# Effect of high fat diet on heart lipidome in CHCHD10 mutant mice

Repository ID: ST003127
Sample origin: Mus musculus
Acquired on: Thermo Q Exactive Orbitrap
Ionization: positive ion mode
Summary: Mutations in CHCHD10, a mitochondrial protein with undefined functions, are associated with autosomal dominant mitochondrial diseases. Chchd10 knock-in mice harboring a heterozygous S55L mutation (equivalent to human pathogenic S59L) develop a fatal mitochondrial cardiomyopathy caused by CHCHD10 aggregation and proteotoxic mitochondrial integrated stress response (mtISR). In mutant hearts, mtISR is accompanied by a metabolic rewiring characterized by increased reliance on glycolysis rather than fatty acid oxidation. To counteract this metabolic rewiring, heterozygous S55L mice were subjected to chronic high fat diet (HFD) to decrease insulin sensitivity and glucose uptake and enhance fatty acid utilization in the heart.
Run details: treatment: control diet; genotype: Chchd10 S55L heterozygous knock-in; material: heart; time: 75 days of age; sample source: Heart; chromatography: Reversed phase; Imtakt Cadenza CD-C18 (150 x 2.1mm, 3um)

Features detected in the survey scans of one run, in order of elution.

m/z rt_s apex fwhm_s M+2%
969.4841 551 7.3e5 11 18
991.4664 551 2.9e5 10 20
963.4711 551 2.8e5 10 18
925.5203 553 3.1e6 10 15
947.5022 553 1.8e6 10 18
337.2736 553 8.6e5 11 3
942.5470 553 5.4e5 10 16
742.5675 553 4.2e5 9 10
907.5100 553 3.1e5 10 18
591.3809 558 2.4e5 10 -
511.2834 559 2.8e5 10 -
470.4209 563 5.4e5 11 4
698.5419 564 5.6e5 10 9
393.2979 564 3.5e5 74 -
490.4258 566 2.6e5 21 6
947.5023 570 1.6e6 11 15
969.4843 570 6.6e5 12 18
991.4665 570 2.6e5 10 19
925.5204 571 2.5e6 10 15
942.5471 571 4.7e5 10 17
337.2736 571 4.7e5 12 -
907.5101 571 4.7e5 10 15
569.4354 571 4.3e5 9 9
604.4727 571 2.3e5 9 12
328.3209 573 3.0e6 10 2
368.4252 573 1.1e6 15 -
350.3029 573 3.3e5 10 -
342.3732 575 6.8e5 16 -
510.3559 576 7.0e5 10 4
654.5156 578 5.6e5 10 9
951.5371 581 4.8e5 10 17
973.5190 581 3.1e5 10 -
925.5209 589 1.9e6 11 15
947.5028 590 1.3e6 13 16
907.5105 590 5.9e5 11 14
969.4848 590 5.9e5 13 15
942.5475 590 3.6e5 10 17
991.4666 590 2.4e5 13 17
610.4894 591 4.8e5 9 7
951.5370 600 2.5e5 13 -
284.2949 605 2.4e5 13 -
566.4633 607 3.6e5 9 6
310.3105 610 1.1e6 9 2
566.4186 610 3.3e5 10 9
786.6008 612 6.1e5 9 -
810.6005 612 3.5e5 15 -
758.5698 612 3.1e5 6 -
788.6154 612 3.1e5 16 -
760.5847 612 2.8e5 16 15
782.5688 612 2.7e5 6 -
674.4761 612 2.4e5 10 10
538.4235 614 4.2e5 11 6
996.2594 614 3.6e5 10 15
510.4519 618 1.2e6 12 7
822.5638 621 5.4e5 23 20
702.2136 621 5.2e5 12 48
484.4361 623 1.5e6 11 6
774.5644 623 1.0e6 10 14
796.5468 623 3.6e5 10 -
380.2093 623 3.3e5 12 46
522.4367 623 2.8e5 11 -
800.5797 624 5.8e5 16 14
372.2932 626 2.8e5 12 -
818.5899 628 4.3e5 13 14
494.3605 629 7.1e5 12 6
339.2892 629 2.4e5 17 -
927.5357 630 1.6e6 15 15
949.5176 630 9.1e5 15 -
944.5626 630 2.5e5 14 16
971.4995 631 3.9e5 16 -
336.3259 632 1.8e6 11 3
319.2994 632 3.2e5 11 -
798.5640 636 2.7e5 15 -
284.2947 639 3.4e5 12 -
354.4093 640 3.1e6 16 3
391.2841 641 1.1e6 67 -
413.2661 642 5.0e5 22 3
340.3938 644 2.4e6 14 3
774.5645 645 2.8e5 11 -
326.3780 652 9.6e5 12 3
567.3804 652 7.2e5 10 6
545.3986 652 4.2e5 11 -
415.3351 652 2.3e5 10 -
441.3509 654 3.9e5 11 -
593.3959 655 1.3e6 10 6
571.4141 655 8.3e5 10 7
393.2975 660 7.8e5 18 3
606.4499 670 2.5e5 11 7
580.4341 675 5.7e5 13 8
473.3182 679 1.2e6 10 6
574.4388 679 3.7e5 10 7
786.6008 684 3.7e5 5 -
498.4516 687 2.8e5 12 8
836.5434 689 5.8e5 11 16
841.4987 689 3.5e5 12 17
925.5198 690 2.5e6 11 17
947.5015 690 1.3e6 11 -
942.5465 690 5.9e5 11 17
969.4836 690 5.4e5 12 -
599.5033 690 4.3e5 12 9
786.6010 704 2.4e5 6 -
370.4042 716 1.7e6 17 4
812.5436 717 2.7e5 11 17
856.5119 719 9.1e5 12 16
929.5514 719 3.7e5 19 18
878.4938 719 2.5e5 12 15
951.5344 722 4.6e5 15 18
973.5165 722 2.4e5 14 23
776.2321 731 3.7e5 14 59
852.5537 731 3.0e5 16 19
786.6004 732 3.8e5 5 -
802.5371 733 2.7e5 14 15
300.2717 735 5.9e5 11 4
702.5067 735 3.5e5 14 14
788.5430 738 1.3e6 11 13
337.2733 738 1.2e6 12 3
793.4982 738 1.1e6 12 13
771.5162 738 5.8e5 12 15
815.4799 738 4.6e5 13 -
802.5943 745 6.0e5 12 -
326.2870 746 4.7e5 11 -
360.3229 748 1.0e6 11 -
803.5972 748 4.2e5 10 -
321.3146 749 3.5e6 10 3
303.3041 749 6.8e5 8 -
282.2787 749 2.9e5 11 -
312.3254 751 3.3e5 12 -
547.5190 751 3.1e5 12 -
422.2933 751 2.4e5 12 -
832.5110 753 1.7e6 12 16
441.2969 753 2.7e5 27 -
854.4928 754 5.6e5 12 -
752.5212 755 2.5e5 21 -
512.4669 758 7.5e5 13 9
828.5528 763 3.6e6 23 16
612.1625 763 2.6e5 17 -
848.5775 763 2.5e5 11 -
826.5948 764 9.5e5 10 11
900.5587 764 8.3e5 11 16
905.5141 764 6.4e5 11 13
623.5031 764 5.0e5 11 15
419.3149 764 4.6e5 49 -
883.5321 764 3.0e5 11 17
800.5788 765 4.0e5 12 -
927.4963 765 2.6e5 11 15
850.5350 766 5.2e5 16 18
824.5780 768 2.6e5 12 -
552.1964 768 2.6e5 15 33
778.5373 769 6.3e5 14 -
786.5997 769 3.8e5 16 -
802.5948 771 5.3e5 14 15
728.5216 781 6.9e5 14 12
808.5116 783 2.7e5 15 -
900.5506 784 8.4e5 11 18
838.5583 785 7.7e5 12 17
843.5132 785 5.4e5 13 15
339.2888 785 2.9e5 13 -
821.5313 785 2.7e5 11 15
865.4954 785 2.3e5 12 -
869.3717 786 1.4e6 11 19
891.3532 786 8.8e5 11 20
970.4924 786 7.7e5 11 34
907.3274 786 5.7e5 11 23
886.3983 786 5.3e5 11 22
914.4302 786 5.2e5 10 16
956.4765 786 3.4e5 11 20
927.5344 789 1.1e6 16 15
949.5163 789 5.2e5 17 -
702.5060 790 5.9e5 12 11
312.3256 792 2.3e6 12 2
1169.7143 792 3.3e5 14 28
854.5684 794 2.6e5 14 -
754.5371 795 1.3e6 15 12
595.4110 797 2.8e5 11 -
1153.7196 798 9.1e5 11 26
1175.7013 798 5.0e5 12 26
717.5533 798 3.0e5 12 9
786.5059 805 7.0e5 14 -
826.5939 810 2.6e5 23 -
769.4981 812 3.0e5 16 17
800.5185 813 7.0e5 15 -
1179.7352 816 2.5e5 13 32
814.5585 817 4.3e5 12 17
452.5182 818 4.8e5 12 5
819.5129 818 4.1e5 13 21
608.4638 819 1.1e6 12 9
885.5444 819 7.5e5 13 -
892.5229 821 6.0e5 12 33
783.5619 821 2.6e5 11 -
876.5492 822 3.1e6 12 -
961.5269 822 4.9e5 12 15
884.5408 823 1.3e6 14 -
787.5085 824 4.0e5 13 -
826.5337 825 2.1e6 23 -
883.5308 825 4.1e5 13 -
842.5074 825 4.0e5 23 21
788.5421 827 1.8e6 12 -
599.5022 827 1.4e6 12 12
793.4974 827 1.2e6 12 -
900.5575 827 1.1e6 13 -
905.5133 827 7.6e5 12 -
771.5155 827 6.3e5 11 -
326.3410 827 5.6e5 12 -
815.4789 827 4.6e5 12 -
927.4949 827 3.6e5 11 -
314.2868 827 3.0e5 11 8
623.5022 828 7.4e5 13 -
836.5202 830 7.9e5 11 17
902.5672 830 3.6e5 17 13
675.5422 831 3.7e6 13 9
880.5831 831 1.6e6 12 18
697.5241 831 5.3e5 13 12
546.4872 831 2.9e5 42 -
678.5055 834 1.4e6 14 10
926.5738 836 4.9e5 13 19
931.5287 836 3.6e5 12 17
649.5180 836 3.0e5 12 -
755.5195 840 3.7e5 10 17
902.4721 840 2.6e5 12 -
790.5577 841 3.9e6 12 13
795.5128 841 3.8e6 12 12
339.2886 841 2.1e6 13 3
773.5308 841 2.1e6 12 13
337.2728 841 1.9e6 13 -
817.4944 841 1.3e6 13 17
811.4824 841 5.3e5 12 14
803.5366 841 4.0e5 15 -
763.5082 845 2.8e5 11 -
916.5679 845 2.5e5 10 -
852.4761 847 3.2e5 7 -
704.5204 848 2.4e6 30 13
494.5650 848 3.5e5 14 -
808.5105 849 3.7e6 13 16
850.2496 849 5.8e5 13 -
739.5139 849 4.0e5 14 -
972.5070 849 3.7e5 10 -
786.5992 849 3.3e5 7 -
857.5139 849 3.2e5 6 -
955.5079 849 2.9e5 7 -
723.5382 850 3.1e6 12 13
728.5223 850 6.6e5 15 -
851.2459 850 5.1e5 7 -
988.5252 850 3.0e5 8 -
953.5006 852 1.4e6 14 -
776.5173 852 1.2e6 9 -
985.6742 852 9.1e5 14 -
852.2501 852 4.6e5 11 -
788.5163 852 3.9e5 9 -
842.0587 853 1.0e6 13 -
932.4937 853 6.2e5 13 -
853.0511 854 3.0e6 12 -
834.5257 854 2.9e6 15 22
1039.4818 854 5.3e5 6 -
920.5368 855 2.6e6 14 -
910.5059 855 1.4e6 14 51
850.0410 855 1.0e6 9 -
914.5194 855 9.8e5 14 -
874.6039 855 9.5e5 17 -
989.5371 855 8.1e5 9 -
768.5524 855 7.6e5 16 -
950.5224 855 7.0e5 14 -
856.5072 855 6.6e5 10 -
705.5520 856 9.9e5 14 -
841.5546 856 8.8e5 9 -
954.5043 856 7.9e5 13 -
889.6206 856 7.6e5 19 -
434.7605 856 7.2e5 6 -
808.5741 857 5.9e5 6 -
830.4154 857 5.7e5 15 -
849.5420 857 5.6e5 15 -
986.6759 859 5.4e5 16 -
892.5306 859 5.3e5 9 -
822.5245 860 4.0e5 10 -
888.6209 861 1.2e6 21 -
773.5297 861 6.0e5 7 -
435.2626 861 2.7e5 12 -
736.4903 862 9.2e5 13 -
904.4957 862 8.5e5 14 -
795.5123 862 7.0e5 13 -
826.5911 862 4.4e5 22 -
897.4843 863 1.3e6 12 27
972.4946 863 3.3e5 12 -
814.5565 863 2.9e5 6 -
965.4638 863 2.7e5 9 -
818.5079 864 8.6e5 18 32
774.5641 864 3.0e5 14 -
988.4722 864 2.8e5 11 -
971.4840 864 2.5e5 9 -
802.5338 866 2.8e6 19 -
903.4937 866 1.7e6 10 -
905.4988 866 3.9e5 9 -
919.4667 866 2.5e5 9 -
879.5648 868 5.1e5 14 -
812.5198 869 3.5e6 12 -
738.5048 869 7.0e5 15 -
727.5734 869 3.0e5 14 -
760.5817 870 2.4e5 18 -
930.6042 871 2.5e5 9 -
783.5679 873 2.3e6 14 5
923.4990 873 1.7e6 13 24
739.5091 873 3.8e5 14 -
739.3734 873 3.7e5 13 -
991.4800 873 2.7e5 13 -
929.5099 874 2.0e6 15 15
906.5981 874 7.7e5 11 -
800.4602 874 5.5e5 11 -
941.4667 874 3.2e5 14 50
800.5788 874 2.5e5 13 -
387.2884 874 2.4e5 11 -
840.5731 875 8.3e5 11 9
770.5105 875 5.5e5 11 20
842.5068 875 3.0e5 12 -
997.4960 875 2.4e5 14 -
826.5340 876 9.1e5 13 -
945.4841 876 3.2e5 14 -
816.5760 876 2.6e5 11 -
752.5183 877 3.2e6 12 -
784.4861 877 2.5e6 13 16
768.4924 877 6.5e5 12 -
807.4720 877 2.8e5 11 -
880.5829 878 4.8e6 12 21
928.5879 878 3.8e5 14 -
837.4951 878 3.6e5 12 -
788.6160 878 2.3e5 15 -
662.9464 878 2.3e5 22 -
834.6026 880 3.8e5 7 27
1014.4883 880 3.4e5 15 -
393.2967 883 2.6e5 31 -
838.5363 883 2.5e5 13 -
429.3718 884 2.5e6 11 6
786.5994 886 6.5e5 5 -
879.4936 886 6.1e5 9 -
857.5154 887 2.3e6 12 -
873.4830 887 3.5e5 8 -
575.5022 888 3.9e6 12 -
704.5211 888 3.6e6 14 -
835.5298 888 1.9e6 14 -
784.5130 888 9.9e5 14 -
814.5331 889 7.1e5 13 -
789.5604 889 6.6e5 13 -
894.5399 890 4.4e5 15 -
705.5236 891 1.7e6 14 -
965.5402 891 4.9e5 13 -
738.6468 891 3.4e5 12 -
613.2710 891 2.8e5 11 -
863.5098 893 6.4e5 23 -
890.5206 893 6.3e5 13 -
804.0440 893 5.4e5 6 -
837.5406 893 5.2e5 18 -
826.0426 893 4.9e5 10 -
948.5027 893 4.5e5 15 -
816.5464 893 3.6e5 14 -
810.5262 894 1.9e6 9 -
788.5570 894 1.4e6 13 -
794.5083 894 1.3e6 25 -
817.5590 894 7.5e5 8 -
865.6251 894 6.8e5 16 -
908.4895 894 3.5e5 10 -
913.5259 895 4.0e6 14 18
829.0519 895 2.0e6 12 -
896.5344 895 1.9e6 13 -
686.1805 895 6.6e5 14 58
832.5079 895 5.5e5 9 -
905.5061 895 5.1e5 14 -
765.5199 895 4.0e5 7 -
825.5368 896 5.2e5 9 -
809.6811 896 4.4e5 12 -
909.4950 896 3.6e5 12 -
601.5178 897 4.5e6 13 14
864.6176 897 1.3e6 15 -
930.5054 897 7.2e5 13 -
850.6071 897 7.1e5 15 -
961.6742 897 6.2e5 13 -
549.4869 897 4.9e5 10 -
883.5291 898 2.9e6 12 -
861.5448 898 2.3e6 12 -
886.5069 898 6.7e5 16 -
888.5103 898 4.7e5 21 -
926.5262 898 4.3e5 13 -
422.7611 898 4.1e5 13 -
771.5156 901 3.3e5 21 -
923.4962 901 2.4e5 9 -
818.5657 903 3.8e6 20 18
854.5641 903 3.6e6 13 -
599.5018 903 8.0e5 13 -
764.5576 904 3.7e6 13 12
870.5373 904 9.9e5 14 -
939.5394 904 4.0e5 13 -
712.4893 904 4.0e5 8 -
815.5417 904 3.0e5 14 -
802.5344 905 4.9e6 14 -
826.4760 905 2.5e6 12 22
647.5016 905 6.8e5 12 -
887.5101 905 6.6e5 23 -
848.4572 905 4.3e5 11 -
917.4606 905 3.8e5 15 -
840.5464 905 3.0e5 15 -
894.4526 905 2.6e5 12 -
818.5085 907 1.2e6 13 -
626.2139 907 1.1e6 15 38
